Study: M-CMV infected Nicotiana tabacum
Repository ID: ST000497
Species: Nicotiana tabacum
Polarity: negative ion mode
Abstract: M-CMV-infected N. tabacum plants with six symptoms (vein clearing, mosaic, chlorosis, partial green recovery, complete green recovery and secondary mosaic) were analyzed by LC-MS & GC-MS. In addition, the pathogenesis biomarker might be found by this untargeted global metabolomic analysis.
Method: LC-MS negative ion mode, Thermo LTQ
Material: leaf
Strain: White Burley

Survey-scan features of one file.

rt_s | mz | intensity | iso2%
127 | 289.2 | 1.8e3 | -
128 | 314.3 | 7.2e2 | -
128 | 450.9 | 3.4e3 | 15
128 | 509.1 | 1.6e3 | -
128 | 428.2 | 1.1e3 | -
128 | 595.3 | 9.1e2 | -
129 | 188.1 | 3.9e3 | -
129 | 265.1 | 1.1e3 | -
129 | 491.0 | 9.4e2 | -
129 | 349.3 | 2.9e3 | -
129 | 231.1 | 1.9e3 | -
129 | 259.1 | 1.1e3 | -
129 | 266.1 | 1.0e3 | -
129 | 263.2 | 9.6e2 | -
129 | 376.2 | 8.4e2 | -
129 | 313.1 | 7.5e2 | -
129 | 272.2 | 7.1e2 | -
129 | 365.1 | 6.7e2 | -
130 | 253.2 | 3.5e3 | -
130 | 319.5 | 2.1e3 | -
130 | 246.1 | 1.9e3 | -
130 | 248.1 | 1.8e3 | -
130 | 201.2 | 1.7e3 | -
130 | 230.1 | 1.7e3 | -
130 | 517.0 | 1.3e3 | -
130 | 499.3 | 1.2e3 | -
130 | 388.3 | 1.1e3 | -
130 | 895.5 | 1.0e3 | -
130 | 331.2 | 1.0e3 | -
130 | 307.1 | 1.0e3 | -
130 | 860.4 | 1.0e3 | -
130 | 518.1 | 9.3e2 | -
130 | 516.4 | 9.0e2 | -
130 | 315.5 | 8.8e2 | -
130 | 224.1 | 8.6e2 | -
130 | 532.2 | 8.3e2 | -
130 | 240.1 | 7.9e2 | -
130 | 382.2 | 6.5e2 | -
130 | 856.7 | 6.3e2 | -
130 | 668.4 | 6.2e2 | -
